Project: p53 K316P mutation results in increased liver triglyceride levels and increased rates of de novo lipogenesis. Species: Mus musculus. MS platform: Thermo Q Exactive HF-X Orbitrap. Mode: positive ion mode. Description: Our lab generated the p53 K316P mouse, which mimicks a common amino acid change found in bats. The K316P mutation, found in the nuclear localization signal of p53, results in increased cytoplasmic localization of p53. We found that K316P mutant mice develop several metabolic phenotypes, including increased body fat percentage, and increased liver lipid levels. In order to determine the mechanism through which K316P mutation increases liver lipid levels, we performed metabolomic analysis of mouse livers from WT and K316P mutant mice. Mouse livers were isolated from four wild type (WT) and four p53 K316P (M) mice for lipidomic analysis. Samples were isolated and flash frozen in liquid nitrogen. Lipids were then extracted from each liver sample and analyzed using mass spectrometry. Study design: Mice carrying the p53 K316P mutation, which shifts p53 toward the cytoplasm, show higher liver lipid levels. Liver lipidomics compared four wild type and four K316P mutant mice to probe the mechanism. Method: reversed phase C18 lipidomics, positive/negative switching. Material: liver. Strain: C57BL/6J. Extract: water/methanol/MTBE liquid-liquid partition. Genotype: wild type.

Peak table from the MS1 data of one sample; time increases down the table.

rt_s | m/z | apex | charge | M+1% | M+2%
796 | 881.7431 | 2.1e7 | - | - | -
796 | 738.6604 | 2.1e7 | 1 | 50 | 18
796 | 467.4098 | 1.3e7 | 1 | 32 | -
796 | 1551.0981 | 1.3e7 | 1 | 90 | 41
796 | 1187.7483 | 9.8e6 | 1 | 57 | 25
796 | 439.3784 | 8.3e6 | 1 | 32 | -
796 | 1509.0516 | 8.1e6 | 1 | 52 | 31
796 | 493.4256 | 6.9e6 | 1 | 42 | -
796 | 1431.9702 | 6.8e6 | 1 | 104 | -
796 | 465.3940 | 6.2e6 | - | - | -
796 | 828.7096 | 5.1e6 | - | - | -
796 | 1456.9972 | 4.5e6 | 1 | 55 | -
797 | 930.7535 | 2.9e7 | 1 | 59 | -
797 | 491.4093 | 1.3e7 | 1 | 41 | -
797 | 1537.0844 | 8.8e6 | 1 | 74 | 55
797 | 1169.7420 | 8.2e6 | 1 | 51 | -
797 | 583.4717 | 4.5e6 | - | - | -
797 | 833.4724 | 3.3e6 | - | - | -
797 | 687.6293 | 2.5e6 | - | - | -
797 | 586.4918 | 2.3e6 | - | - | -
797 | 735.4977 | 2.2e6 | - | - | -
797 | 803.6965 | 2.0e6 | - | - | -
799 | 519.4409 | 3.0e7 | 1 | 34 | -
799 | 1044.7993 | 5.8e6 | 1 | 102 | -
799 | 618.5168 | 3.8e6 | - | - | -
799 | 591.4980 | 3.1e6 | - | - | -
799 | 872.7705 | 2.9e6 | - | - | -
799 | 814.6271 | 1.5e6 | - | - | -
800 | 671.5027 | 1.7e7 | 1 | 59 | -
800 | 977.7600 | 1.2e7 | 1 | 84 | -
800 | 960.8000 | 1.0e7 | 1 | 65 | -
800 | 890.7804 | 8.4e6 | 1 | 70 | -
800 | 799.6794 | 6.7e6 | 1 | 75 | -
800 | 916.7937 | 5.9e6 | 1 | 64 | -
800 | 697.5170 | 5.8e6 | - | - | -
800 | 883.7175 | 4.2e6 | - | - | -
800 | 710.7009 | 4.2e6 | - | - | -
800 | 666.6760 | 3.8e6 | - | - | -
800 | 959.7808 | 3.7e6 | - | - | -
800 | 923.7681 | 3.2e6 | - | - | -
